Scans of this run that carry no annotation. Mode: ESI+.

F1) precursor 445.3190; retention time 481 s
- 143.0889(100)
- 105.0742(87)
- 91.0564(73)
- 133.1057(68)
- 145.1068(64)
- 159.1223(58)
- 197.1402(56)
- 183.1236(56)
- 131.0905(55)
- 195.1212(53)

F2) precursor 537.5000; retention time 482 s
- 311.2985(100)
- 256.2642(51)
- 284.3048(50)
- 283.2769(46)
- 102.0961(17)
- 223.1434(16)
- 353.2649(15)
- 298.2387(13)
- 256.2809(13)
- 88.0800(12)

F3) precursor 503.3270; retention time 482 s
- 503.3280(100)
- 459.3349(86)
- 441.3251(30)
- 460.3303(23)
- 389.2514(18)
- 385.4756(15)
- 130.0860(14)
- 485.3171(11)
- 278.2212(11)
- 282.2148(9)

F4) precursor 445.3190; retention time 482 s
- 105.0733(100)
- 145.1062(95)
- 93.0743(73)
- 131.0901(70)
- 143.0896(69)
- 155.0905(64)
- 195.1240(61)
- 91.0563(60)
- 107.0889(59)
- 209.1376(58)

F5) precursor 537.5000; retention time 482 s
- 311.2997(100)
- 256.2724(83)
- 463.3249(13)
- 409.9568(12)
- 88.0784(12)
- 283.2693(11)
- 95.0831(9)
- 302.2966(8)
- 109.1031(8)
- 456.0305(7)

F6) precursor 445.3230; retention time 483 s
- 145.1058(100)
- 105.0748(91)
- 131.0896(82)
- 183.1208(81)
- 171.1249(69)
- 159.1228(60)
- 107.0906(56)
- 169.1063(54)
- 195.1254(53)
- 143.0933(53)

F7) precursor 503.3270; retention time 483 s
- 503.3235(100)
- 459.3347(74)
- 390.2707(23)
- 389.2544(16)
- 86.1003(11)
- 442.3212(10)
- 498.1760(10)
- 461.3382(9)
- 217.0892(7)
- 460.3195(7)

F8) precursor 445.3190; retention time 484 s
- 145.1072(100)
- 105.0740(96)
- 143.0906(82)
- 131.0905(77)
- 91.0574(67)
- 93.0744(61)
- 169.1083(54)
- 195.1219(46)
- 95.0893(45)
- 159.1190(45)

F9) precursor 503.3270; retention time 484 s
- 503.3283(100)
- 459.3281(61)
- 389.2545(29)
- 460.3467(28)
- 441.3208(16)
- 201.1186(9)
- 461.3129(9)
- 113.1165(8)
- 485.3196(8)
- 187.1478(7)

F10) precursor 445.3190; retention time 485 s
- 105.0737(100)
- 93.0739(95)
- 145.1058(94)
- 119.0899(86)
- 91.0588(82)
- 107.0878(61)
- 209.1387(60)
- 131.0900(60)
- 185.1366(52)
- 133.1074(51)

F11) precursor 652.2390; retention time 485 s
- 509.1632(100)
- 510.1676(46)
- 652.2408(43)
- 289.1439(15)
- 511.1620(13)
- 384.0266(9)
- 495.1436(8)
- 624.2053(8)
- 416.0992(8)
- 512.1783(7)

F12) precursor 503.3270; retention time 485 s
- 503.3242(100)
- 459.3446(34)
- 389.2491(22)
- 441.3137(17)
- 485.3140(12)
- 460.3407(8)
- 287.8515(7)
- 175.1101(5)
- 459.2834(5)
- 417.9695(4)

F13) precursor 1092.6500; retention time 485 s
- 1028.6490(100)
- 1029.6515(47)
- 1092.6494(14)
- 1030.6503(7)
- 784.4642(5)

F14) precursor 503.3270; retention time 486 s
- 503.3260(100)
- 389.2598(21)
- 459.3284(21)
- 441.3221(19)
- 333.9974(10)
- 393.2805(10)
- 172.0667(7)
- 309.1929(6)
- 460.3448(5)
- 485.2926(5)

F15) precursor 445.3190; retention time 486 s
- 145.1063(100)
- 105.0724(98)
- 131.0909(82)
- 209.1417(81)
- 91.0596(72)
- 119.0910(70)
- 133.1061(65)
- 117.0720(64)
- 93.0735(62)
- 147.1217(52)

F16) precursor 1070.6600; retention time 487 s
- 499.2948(100)
- 352.2539(95)
- 233.1383(91)
- 475.2330(88)
- 360.2044(80)
- 261.1356(69)
- 517.3054(59)
- 481.2887(58)
- 370.2634(44)
- 296.2076(44)

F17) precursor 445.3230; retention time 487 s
- 105.0744(100)
- 145.1054(87)
- 119.0903(78)
- 91.0579(69)
- 155.0892(68)
- 93.0727(68)
- 221.1387(67)
- 143.0901(64)
- 131.0893(56)
- 181.1039(54)

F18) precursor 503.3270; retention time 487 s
- 503.3255(100)
- 389.2558(51)
- 459.3399(13)
- 390.2508(10)
- 71.0900(10)
- 485.3064(10)
- 323.2858(9)
- 309.1897(8)
- 442.3294(8)
- 441.3334(7)

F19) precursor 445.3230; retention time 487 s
- 105.0717(100)
- 145.1063(95)
- 93.0746(87)
- 183.1241(82)
- 131.0909(75)
- 143.0906(67)
- 119.0898(63)
- 197.1392(54)
- 159.1219(53)
- 169.1041(52)

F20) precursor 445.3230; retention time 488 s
- 91.0583(100)
- 145.1063(98)
- 105.0743(88)
- 119.0907(78)
- 93.0735(71)
- 131.0890(70)
- 133.1064(62)
- 209.1380(62)
- 169.1088(56)
- 157.1062(50)

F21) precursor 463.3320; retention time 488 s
- 145.1068(100)
- 105.0738(96)
- 93.0733(86)
- 119.0895(76)
- 107.0886(67)
- 91.0592(65)
- 131.0899(63)
- 183.1234(60)
- 143.0906(60)
- 159.1215(56)

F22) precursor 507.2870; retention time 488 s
- 507.2833(100)
- 390.0830(12)
- 413.1069(3)
- 320.0047(3)
- 348.0403(3)
- 352.2501(3)
- 305.9856(2)
- 359.1871(2)
- 133.1030(2)
- 391.0921(2)

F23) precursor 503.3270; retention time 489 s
- 503.3249(100)
- 389.2556(54)
- 459.3323(23)
- 441.3227(23)
- 485.3185(16)
- 390.2625(10)
- 460.3337(9)
- 442.3297(5)
- 296.1228(4)
- 156.0966(4)

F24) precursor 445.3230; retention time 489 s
- 145.1058(100)
- 91.0585(91)
- 131.0906(87)
- 105.0739(86)
- 143.0894(74)
- 93.0745(66)
- 119.0901(62)
- 157.1063(57)
- 95.0901(50)
- 195.1214(49)

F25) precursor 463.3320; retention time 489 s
- 105.0748(100)
- 91.0580(75)
- 145.1064(74)
- 119.0895(69)
- 93.0738(62)
- 131.0908(59)
- 143.0897(58)
- 159.1220(42)
- 107.0903(42)
- 183.1228(41)

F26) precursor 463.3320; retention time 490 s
- 105.0742(100)
- 91.0574(88)
- 145.1061(87)
- 119.0904(77)
- 93.0742(75)
- 143.0909(63)
- 159.1215(53)
- 95.0888(53)
- 131.0900(52)
- 183.1239(51)

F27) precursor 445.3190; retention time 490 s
- 105.0730(100)
- 143.0901(84)
- 131.0897(80)
- 93.0739(73)
- 145.1046(68)
- 91.0575(66)
- 119.0904(66)
- 133.1057(60)
- 169.1052(56)
- 195.1237(44)

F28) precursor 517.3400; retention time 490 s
- 517.3443(100)
- 147.0473(20)
- 331.1194(14)
- 229.1327(13)
- 476.8051(11)
- 297.1555(11)
- 487.3077(11)
- 365.2603(10)
- 273.1087(10)
- 86.0975(9)

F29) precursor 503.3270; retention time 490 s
- 503.3277(100)
- 389.2549(44)
- 441.3228(24)
- 459.3377(21)
- 485.3083(10)
- 390.2556(8)
- 486.3236(4)
- 309.1868(3)
- 149.0995(3)
- 133.1056(3)

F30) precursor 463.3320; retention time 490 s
- 145.1064(100)
- 91.0579(68)
- 183.1224(65)
- 105.0744(63)
- 133.1058(54)
- 143.0904(53)
- 119.0892(51)
- 93.0738(45)
- 169.1063(44)
- 131.0898(43)
